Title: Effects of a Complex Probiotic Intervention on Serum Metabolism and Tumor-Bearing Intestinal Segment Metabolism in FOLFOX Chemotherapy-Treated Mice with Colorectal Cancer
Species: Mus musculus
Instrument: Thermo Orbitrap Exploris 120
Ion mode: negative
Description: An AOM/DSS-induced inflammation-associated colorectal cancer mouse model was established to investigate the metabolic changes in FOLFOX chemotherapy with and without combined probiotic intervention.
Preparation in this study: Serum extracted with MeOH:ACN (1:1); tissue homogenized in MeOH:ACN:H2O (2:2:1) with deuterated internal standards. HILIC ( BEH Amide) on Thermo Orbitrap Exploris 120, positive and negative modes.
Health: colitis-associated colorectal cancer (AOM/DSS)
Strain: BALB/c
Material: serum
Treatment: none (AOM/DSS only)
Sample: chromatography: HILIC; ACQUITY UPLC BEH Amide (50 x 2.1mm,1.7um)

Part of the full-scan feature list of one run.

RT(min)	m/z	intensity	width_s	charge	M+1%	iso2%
2.90	286.059	6.3e5	5	-	-	-
2.90	103.040	5.9e5	14	-	-	-
2.90	211.038	4.6e5	3	-	-	-
2.90	411.982	4.6e5	5	-	-	-
2.90	665.163	3.1e5	3	-	-	-
2.90	537.004	2.8e5	5	-	-	-
2.90	338.011	2.8e5	5	-	-	-
2.90	787.030	2.8e5	3	-	-	-
2.90	115.040	1.8e5	11	-	-	-
2.90	331.011	1.6e5	5	-	-	-
2.90	309.064	1.5e5	5	-	-	-
2.90	898.069	1.4e5	3	-	-	-
2.90	1022.086	1.3e5	2	-	-	-
2.90	242.077	1.3e5	3	-	-	-
2.90	897.075	1.2e5	3	-	-	-
2.90	267.232	1.1e5	40	-	-	-
2.90	772.058	1.1e5	3	-	-	-
2.90	166.017	1.1e5	5	-	-	-
2.90	309.279	1.1e5	10	-	-	-
2.90	227.128	9.6e4	3	-	-	-
2.90	163.024	9.4e4	11	-	-	-
2.90	539.001	8.6e4	4	-	-	-
2.90	284.043	8.3e4	10	-	-	-
2.90	913.047	6.2e4	3	-	-	-
2.90	110.024	6.1e4	19	-	-	-
2.90	180.053	5.4e4	9	-	-	-
2.90	311.295	5.4e4	6	-	-	-
2.90	413.289	5.3e4	18	-	-	-
2.91	85.029	1.5e6	4	-	-	-
2.91	181.028	1.3e6	3	-	-	-
2.91	403.101	9.4e5	7	-	-	-
2.91	281.995	6.4e5	7	1	13	-
2.91	521.033	5.9e5	5	-	-	-
2.91	83.013	5.2e5	4	-	-	-
2.91	89.026	4.5e5	4	-	-	-
2.91	555.153	3.5e5	7	1	23	-
2.91	396.004	3.4e5	5	1	24	30
2.91	173.056	2.6e5	10	-	-	-
2.91	491.122	2.4e5	5	-	-	-
2.91	558.984	2.3e5	4	-	-	-
2.91	554.156	2.2e5	7	-	-	-
2.91	195.050	1.8e5	10	-	-	-
2.91	89.028	1.7e5	3	-	-	-
2.91	793.042	1.7e5	5	-	-	-
2.91	425.109	1.7e5	4	-	-	-
2.91	75.008	1.7e5	18	-	-	-
2.91	99.045	1.6e5	4	-	-	-
2.91	91.028	1.6e5	10	-	-	-
2.91	166.028	1.6e5	3	-	-	-
2.91	81.953	1.5e5	5	-	-	-
2.91	94.980	1.4e5	11	-	-	-
2.91	295.227	1.0e5	62	-	-	-
2.91	435.295	9.2e4	9	-	-	-
2.91	523.028	8.8e4	4	-	-	-
2.91	429.955	7.9e4	4	-	-	-
2.91	280.989	7.8e4	5	-	-	-
2.91	329.247	7.5e4	16	-	-	-
2.91	299.185	6.7e4	4	-	-	-
2.91	415.305	6.5e4	18	-	-	-
2.91	460.141	4.7e4	5	-	-	-
2.92	87.008	1.3e6	7	-	-	-
2.92	128.035	1.1e6	2	-	-	-
2.92	369.108	1.0e6	6	1	19	-
2.92	286.977	9.3e5	3	-	-	-
2.92	90.027	8.7e5	11	-	-	-
2.92	359.118	8.6e5	3	-	-	-
2.92	546.171	8.1e5	3	-	-	-
2.92	695.174	7.5e5	3	-	-	-
2.92	125.024	6.1e5	11	-	-	-
2.92	326.108	5.9e5	3	-	-	-
2.92	221.066	5.7e5	10	1	12	-
2.92	206.010	5.0e5	7	-	-	-
2.92	73.029	4.5e5	11	-	-	-
2.92	103.003	4.4e5	5	-	-	-
2.92	116.928	3.5e5	5	-	-	-
2.92	417.999	2.9e5	3	-	-	-
2.92	172.061	2.6e5	7	-	-	-
2.92	97.029	2.3e5	11	-	-	-
2.92	185.056	2.3e5	6	-	-	-
2.92	116.035	2.2e5	3	-	-	-
2.92	433.973	2.1e5	3	-	-	-
2.92	88.004	2.0e5	3	-	-	-
2.92	226.082	2.0e5	12	-	-	-
2.92	268.066	2.0e5	3	-	-	-
2.92	202.071	1.9e5	5	-	-	-
2.92	255.071	1.8e5	4	-	-	-
2.92	364.091	1.7e5	7	-	-	-
2.92	89.028	1.5e5	3	-	-	-
2.92	288.973	1.4e5	3	-	-	-
2.92	580.969	1.3e5	3	-	-	-
2.92	82.954	1.3e5	13	-	-	-
2.92	190.071	1.2e5	3	-	-	-
2.92	387.164	1.1e5	4	-	-	-
2.92	96.017	1.0e5	3	-	-	-
2.92	158.045	1.0e5	6	-	-	-
2.92	199.010	8.6e4	3	-	-	-
2.92	251.095	7.7e4	9	-	-	-
2.92	142.014	7.5e4	9	-	-	-
2.92	464.106	6.9e4	7	-	-	-
2.92	188.056	6.7e4	13	-	-	-
2.92	379.972	6.6e4	3	-	-	-
2.92	91.777	5.1e4	3	-	-	-
2.93	105.019	3.0e5	4	-	-	-
2.93	326.144	2.3e5	3	-	-	-
2.93	329.027	1.4e5	3	-	-	-
2.93	267.082	1.1e5	3	-	-	-
2.93	395.098	9.6e4	11	-	-	-
2.93	133.014	9.5e4	11	-	-	-
2.93	379.067	9.2e4	8	-	-	-
2.93	291.026	7.1e4	3	-	-	-
2.93	486.997	5.5e4	5	-	-	-
2.93	214.832	5.0e4	5	-	-	-
2.93	271.227	4.5e4	5	-	-	-
2.95	208.984	8.6e5	3	-	-	-
2.95	203.022	1.9e5	31	-	-	-
2.95	427.125	1.3e5	6	-	-	-
2.95	373.042	5.8e4	3	-	-	-
2.96	275.031	9.0e5	3	-	-	-
2.96	261.028	3.9e5	3	-	-	-
2.96	119.976	3.2e5	7	-	-	-
2.96	210.038	3.1e5	3	-	-	-
2.96	102.056	2.6e5	4	-	-	-
2.96	407.130	2.1e5	3	-	-	-
2.96	291.005	1.9e5	3	-	-	-
2.96	452.081	1.6e5	3	-	-	-
2.96	216.062	1.5e5	3	-	-	-
2.96	202.025	1.5e5	30	-	-	-
2.96	302.072	1.4e5	4	-	-	-
2.96	333.057	1.2e5	3	-	-	-
2.96	314.064	1.2e5	5	-	-	-
2.96	125.900	1.1e5	4	-	-	-
2.96	331.082	1.1e5	8	-	-	-
2.96	157.025	1.1e5	3	-	-	-
2.96	398.122	7.5e4	4	-	-	-
2.96	242.175	5.8e4	11	-	-	-
2.96	106.041	5.6e4	8	-	-	-
2.97	341.083	1.3e6	5	1	11	-
2.97	274.060	3.7e5	3	-	-	-
2.97	245.113	3.3e5	3	-	-	-
2.97	323.134	2.9e5	3	-	-	-
2.97	217.082	1.9e5	3	-	-	-
2.97	325.087	1.8e5	5	-	-	-
2.97	258.082	1.6e5	3	-	-	-
2.97	365.088	1.4e5	5	-	-	-
2.97	204.087	1.3e5	5	-	-	-
2.97	224.958	1.1e5	3	-	-	-
2.97	118.075	8.0e4	5	-	-	-
2.97	226.011	7.7e4	3	-	-	-
2.97	293.068	6.8e4	3	-	-	-
2.97	402.088	6.4e4	3	-	-	-
2.97	255.250	4.1e4	3	-	-	-
2.97	126.905	3.3e4	3	-	-	-
2.98	335.078	8.5e4	3	-	-	-
2.98	135.012	8.3e4	3	-	-	-
2.98	160.061	4.8e4	3	-	-	-
2.98	118.992	3.3e4	3	-	-	-
2.99	766.925	8.1e5	3	2	77	-
2.99	736.915	7.5e5	3	2	79	-
2.99	765.918	4.7e5	3	-	-	-
2.99	735.908	3.6e5	3	-	-	-
2.99	162.939	2.1e5	4	-	-	-
2.99	307.083	1.4e5	6	-	-	-
2.99	236.104	6.8e4	11	-	-	-
3.00	328.106	7.7e5	3	1	13	-
3.00	255.071	6.3e5	2	-	-	-
3.00	277.073	3.9e5	2	-	-	-
3.00	769.949	2.9e5	3	2	60	-
3.00	739.938	2.2e5	3	2	82	-
3.00	755.933	1.8e5	3	-	-	-
3.00	725.923	1.7e5	3	-	-	-
3.00	738.929	1.6e5	3	2	74	-
3.00	135.029	1.4e5	10	-	-	-
3.00	378.240	1.0e5	13	-	-	-
3.00	351.960	4.9e4	5	-	-	-
3.02	271.106	1.7e6	3	-	-	-
3.02	278.087	1.4e6	5	1	11	-
3.02	180.066	9.6e5	3	1	16	-
3.02	370.171	4.8e5	2	-	-	-
3.02	260.077	4.5e5	5	-	-	-
3.02	528.277	3.9e5	3	-	-	-
3.02	217.022	3.9e5	5	-	-	-
3.02	254.106	2.3e5	2	-	-	-
3.02	189.066	2.2e5	6	-	-	-
3.02	281.088	9.8e4	3	-	-	-
3.02	310.150	8.9e4	4	-	-	-
3.02	148.040	7.3e4	5	-	-	-
3.02	154.061	6.9e4	5	-	-	-
3.02	156.052	4.4e4	8	-	-	-
3.03	253.092	1.3e6	3	1	11	-
3.03	244.058	7.9e5	3	-	-	-
3.03	313.113	5.9e5	3	-	-	-
3.03	114.980	4.8e5	5	-	-	-
3.03	87.008	4.6e5	5	-	-	-
3.03	278.043	4.0e5	3	-	-	-
3.03	177.040	3.5e5	5	-	-	-
3.03	312.024	2.9e5	3	-	-	-
3.03	198.074	2.7e5	3	-	-	-
3.03	411.090	2.7e5	3	-	-	-
3.03	188.082	2.5e5	7	-	-	-
3.03	218.021	2.5e5	3	-	-	-
3.03	228.063	2.1e5	3	-	-	-
3.03	223.081	2.1e5	3	-	-	-
3.03	510.932	2.0e5	4	-	-	-
3.03	314.979	1.9e5	6	-	-	-
3.03	179.038	1.8e5	4	-	-	-
3.03	147.946	1.7e5	5	-	-	-
3.03	221.984	1.6e5	3	-	-	-
3.03	299.001	1.4e5	4	-	-	-
3.03	296.900	1.1e5	5	-	-	-
3.03	149.944	8.9e4	5	-	-	-
3.03	840.752	8.6e4	3	-	-	-
3.03	842.751	8.0e4	3	-	-	-
3.03	490.913	8.0e4	5	-	-	-
3.03	159.029	7.7e4	5	-	-	-
3.03	237.061	7.4e4	4	-	-	-
3.03	262.048	6.3e4	3	-	-	-
3.03	743.862	6.3e4	5	-	-	-
3.03	248.994	6.2e4	5	-	-	-
3.03	744.775	5.6e4	4	-	-	-
3.03	435.029	5.4e4	3	-	-	-
3.03	144.066	5.2e4	4	-	-	-
3.03	367.991	5.2e4	4	-	-	-
3.03	270.251	4.0e4	8	-	-	-
3.03	468.922	3.3e4	6	-	-	-
3.04	408.910	1.7e6	3	1	9	28
3.04	506.887	1.4e6	3	1	13	36
3.04	407.986	1.4e6	2	-	-	-
3.04	187.001	1.3e6	3	1	6	8
3.04	646.874	1.2e6	3	-	-	-
3.04	310.933	1.2e6	4	1	7	22
3.04	505.963	1.2e6	2	-	-	-
3.04	686.809	1.1e6	4	1	16	57
3.04	246.020	1.0e6	3	1	7	10
3.04	588.832	8.7e5	4	1	12	41
3.04	410.001	7.8e5	3	-	-	-
3.04	392.879	7.5e5	5	1	10	32
3.04	784.785	6.8e5	3	1	17	57
3.04	294.902	5.9e5	5	-	-	-
3.04	507.979	5.9e5	3	-	-	-
3.04	603.939	5.7e5	2	-	-	-
3.04	490.855	5.6e5	5	1	10	33
3.04	310.009	5.6e5	2	-	-	-
3.04	142.975	5.6e5	4	-	-	-
3.04	604.863	4.4e5	3	-	-	-
3.04	744.851	4.4e5	3	-	-	-
3.04	159.965	3.8e5	3	-	-	-
3.04	434.947	3.3e5	3	-	-	-
3.04	882.762	3.2e5	3	-	-	-
3.04	336.970	3.2e5	4	-	-	-
3.04	196.058	3.0e5	3	-	-	-
3.04	158.969	2.9e5	5	-	-	-
3.04	128.071	2.8e5	3	-	-	-
3.04	648.850	2.7e5	4	1	29	68
3.04	454.917	2.6e5	3	-	-	-
3.04	884.756	2.5e5	3	-	-	-
3.04	337.053	2.4e5	3	-	-	-
3.04	238.092	2.1e5	4	-	-	-
3.04	412.956	2.1e5	4	-	-	-
3.04	353.208	2.0e5	4	-	-	-
3.04	606.862	1.9e5	4	-	-	-
3.04	532.924	1.9e5	3	-	-	-
3.04	436.905	1.8e5	3	-	-	-
3.04	509.977	1.7e5	3	-	-	-
3.04	137.996	1.7e5	5	-	-	-
3.04	411.999	1.6e5	3	-	-	-
3.04	982.725	1.6e5	3	-	-	-
3.04	356.939	1.5e5	2	-	-	-
3.04	212.956	1.5e5	4	-	-	-
3.04	238.993	1.5e5	4	-	-	-
3.04	550.875	1.5e5	4	-	-	-
3.04	441.973	1.4e5	3	-	-	-
3.04	209.066	1.4e5	3	-	-	-
3.04	839.827	1.3e5	3	-	-	-
3.04	391.151	1.3e5	3	-	-	-
3.04	365.975	1.3e5	3	-	-	-
3.04	172.985	1.2e5	3	-	-	-
3.04	338.928	1.2e5	3	-	-	-
3.04	690.808	1.1e5	3	-	-	-
3.04	742.774	1.1e5	4	-	-	-
3.04	379.224	1.0e5	5	-	-	-
3.04	396.979	1.0e5	5	-	-	-
3.04	265.074	9.7e4	4	-	-	-
3.04	453.895	9.6e4	3	-	-	-
3.04	494.955	9.6e4	4	-	-	-
3.04	452.900	9.6e4	3	-	-	-
3.04	436.945	8.6e4	3	-	-	-
3.04	608.909	8.2e4	3	-	-	-
3.04	381.240	8.2e4	5	-	-	-
3.04	510.883	8.1e4	3	-	-	-
3.04	377.209	8.1e4	5	-	-	-
3.04	97.977	8.1e4	4	-	-	-
3.04	465.968	8.0e4	5	-	-	-
3.04	552.872	8.0e4	3	-	-	-
3.04	670.835	7.2e4	6	-	-	-
3.04	984.715	7.0e4	3	-	-	-
3.04	171.027	6.8e4	5	-	-	-
3.04	824.721	6.3e4	4	-	-	-
3.04	201.016	6.2e4	4	-	-	-
3.04	826.718	6.1e4	4	-	-	-
3.04	132.946	6.0e4	3	-	-	-
3.04	924.691	5.8e4	3	-	-	-
3.04	171.006	5.7e4	4	-	-	-
3.04	103.956	5.5e4	6	-	-	-
3.04	505.133	5.3e4	3	-	-	-
3.04	246.980	4.7e4	8	-	-	-
3.04	202.938	4.6e4	5	-	-	-
3.04	689.782	4.6e4	6	-	-	-
3.04	592.932	4.4e4	3	-	-	-
3.04	199.170	4.3e4	11	-	-	-
3.05	294.118	1.7e6	3	1	11	-
3.05	267.074	1.7e6	3	-	-	-
3.05	242.043	7.3e5	3	-	-	-
3.05	215.007	5.4e5	3	-	-	-
3.05	119.016	4.2e5	4	-	-	-
3.05	301.062	4.1e5	3	-	-	-
3.05	221.030	3.4e5	3	-	-	-
3.05	714.895	3.0e5	2	2	78	-
3.05	684.884	2.8e5	3	2	64	-
3.05	409.984	2.5e5	3	-	-	-
3.05	463.952	2.3e5	3	-	-	-
3.05	249.025	2.0e5	4	-	-	-
3.05	262.092	1.7e5	5	-	-	-
3.05	741.850	1.7e5	3	-	-	-
3.05	561.929	1.5e5	3	-	-	-
3.05	368.155	1.4e5	3	-	-	-
3.05	283.105	1.2e5	3	-	-	-
3.05	352.212	1.2e5	5	-	-	-
3.05	643.874	1.1e5	3	-	-	-
3.05	221.154	1.1e5	7	-	-	-
3.05	235.083	1.1e5	5	-	-	-
3.05	228.027	9.9e4	3	-	-	-
3.05	644.798	9.4e4	6	-	-	-
3.05	207.050	7.7e4	4	-	-	-
3.05	140.035	7.5e4	5	-	-	-
3.05	287.051	7.3e4	3	-	-	-
3.05	299.099	7.1e4	5	-	-	-
3.05	545.897	6.9e4	4	-	-	-
3.05	170.022	6.4e4	3	-	-	-
3.05	703.894	5.3e4	3	-	-	-
3.05	196.994	4.4e4	5	-	-	-
3.05	145.098	4.4e4	9	-	-	-
3.05	223.027	4.3e4	6	-	-	-
3.05	125.035	3.8e4	6	-	-	-
3.06	189.975	1.6e5	5	-	-	-
3.06	292.102	1.1e5	3	-	-	-
3.06	447.921	9.4e4	4	-	-	-
3.06	137.024	7.5e4	10	-	-	-
3.06	137.046	6.8e4	6	-	-	-
3.06	134.047	6.4e4	8	-	-	-
3.06	349.944	6.3e4	4	-	-	-
3.06	203.093	6.3e4	5	-	-	-
3.06	276.108	5.6e4	3	-	-	-
3.06	111.031	4.3e4	6	-	-	-
3.06	248.972	3.4e4	8	-	-	-
3.07	283.067	4.2e5	3	-	-	-
3.07	277.073	1.3e5	2	-	-	-
3.07	367.104	1.1e5	5	-	-	-
3.07	154.036	8.1e4	10	-	-	-
3.07	726.745	6.5e4	6	-	-	-
3.07	165.040	3.6e4	4	-	-	-
3.07	112.988	2.5e4	5	-	-	-
3.08	350.868	1.5e5	9	-	-	-
3.08	448.845	1.2e5	9	-	-	-
3.08	252.892	8.1e4	9	-	-	-
3.08	546.822	8.1e4	8	-	-	-
3.08	432.814	6.0e4	5	-	-	-
3.08	132.867	5.4e4	7	-	-	-
3.08	628.768	5.3e4	5	-	-	-
3.08	115.003	5.0e4	5	-	-	-
3.08	380.256	4.9e4	13	-	-	-
3.08	160.061	4.6e4	3	-	-	-
3.08	133.050	4.4e4	3	-	-	-
3.08	548.820	4.0e4	7	-	-	-
3.08	117.954	3.8e4	4	-	-	-
3.08	255.215	3.1e4	10	-	-	-
3.08	193.025	2.6e4	5	-	-	-
3.08	394.858	2.6e4	4	-	-	-
3.08	127.897	2.4e4	10	-	-	-
3.10	187.072	4.1e5	2	-	-	-
3.10	123.902	1.7e5	7	-	-	-
3.10	236.860	1.2e5	6	-	-	-
3.10	334.837	1.0e5	5	-	-	-
3.10	125.900	7.3e4	8	-	-	-
3.10	376.905	6.0e4	11	-	-	-
3.10	572.859	5.7e4	10	-	-	-
3.10	530.791	5.2e4	5	-	-	-
3.10	450.843	4.9e4	8	-	-	-
3.10	134.865	3.6e4	5	-	-	-
3.10	688.786	3.1e4	3	-	-	-
3.10	336.835	3.1e4	5	-	-	-
3.10	590.810	3.0e4	4	-	-	-
3.10	492.834	2.7e4	3	-	-	-
3.11	116.035	5.7e5	3	1	5	-
3.11	296.098	1.0e5	5	-	-	-
3.11	158.045	9.3e4	6	-	-	-
3.11	103.003	5.3e4	12	-	-	-
3.11	591.807	4.5e4	10	-	-	-
3.11	395.853	3.9e4	6	-	-	-
3.11	493.831	3.8e4	6	-	-	-
3.11	162.982	3.6e4	8	-	-	-
